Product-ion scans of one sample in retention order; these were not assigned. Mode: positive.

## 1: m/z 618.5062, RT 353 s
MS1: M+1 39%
>25%: 320.256; 618.509
<25%: 60.977; 214.816; 321.250; 322.265; 336.251; 337.257

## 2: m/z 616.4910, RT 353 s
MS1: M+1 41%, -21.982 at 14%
>25%: 320.256; 616.493
<25%: 60.918; 89.060; 125.932; 214.983; 215.010; 318.240; 319.224; 334.234; 335.240

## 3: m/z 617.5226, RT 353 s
>25%: 214.972; 319.224; 320.261; 321.259; 336.251
<25%: 60.924; 320.226; 335.238; 338.271; 376.131

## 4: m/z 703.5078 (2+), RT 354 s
>25%: 133.086; 177.112
<25%: 155.100; 184.075; 199.606; 217.897; 221.138; 278.985; 326.994; 813.204; 842.441

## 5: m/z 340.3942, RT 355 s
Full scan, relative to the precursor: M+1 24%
>25%: 340.394
<25%: 60.081

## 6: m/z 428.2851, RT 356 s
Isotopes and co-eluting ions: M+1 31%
>25%: 428.285
<25%: 65.900; 80.114; 85.029; 103.970; 129.966; 269.275; 325.331; 372.222

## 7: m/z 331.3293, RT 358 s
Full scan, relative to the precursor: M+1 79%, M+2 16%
>25%: 290.303
<25%: 308.314; 331.332

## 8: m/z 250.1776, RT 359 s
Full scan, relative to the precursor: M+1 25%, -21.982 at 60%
>25%: 250.177
<25%: 71.006; 91.055; 128.892; 130.874; 203.057; 204.193; 218.073

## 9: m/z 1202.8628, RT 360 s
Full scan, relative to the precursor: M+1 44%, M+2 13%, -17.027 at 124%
>25%: 100.112; 128.106; 142.086; 156.102; 171.149; 199.144; 210.148; 224.164; 298.213; 322.212; 323.231; 425.309
<25%: 194.116; 257.151; 397.275; 726.125

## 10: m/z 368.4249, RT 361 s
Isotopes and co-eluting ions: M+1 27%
>25%: 368.425
<25%: 60.081

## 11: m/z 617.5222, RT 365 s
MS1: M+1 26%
>25%: 617.519
<25%: 89.060; 95.085; 110.144; 214.999; 302.161; 319.226; 320.260; 321.259; 336.251; 338.270

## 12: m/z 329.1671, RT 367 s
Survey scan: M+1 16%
>25%: 329.167
<25%: 62.061; 127.835; 144.035; 216.765; 216.790; 268.264; 307.857; 313.049

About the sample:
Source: Mus musculus
Mass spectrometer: Thermo Q Exactive HF-X Orbitrap
Study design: Mice carrying the p53 K316P mutation, which shifts p53 toward the cytoplasm, show higher liver lipid levels. Liver lipidomics compared four wild type and four K316P mutant mice to probe the mechanism.
Preparation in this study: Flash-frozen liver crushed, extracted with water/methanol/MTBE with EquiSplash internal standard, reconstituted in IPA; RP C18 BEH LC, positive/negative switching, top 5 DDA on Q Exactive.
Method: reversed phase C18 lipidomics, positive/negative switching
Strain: C57BL/6J
Material: liver
Extract: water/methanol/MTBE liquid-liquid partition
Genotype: wild type
Project: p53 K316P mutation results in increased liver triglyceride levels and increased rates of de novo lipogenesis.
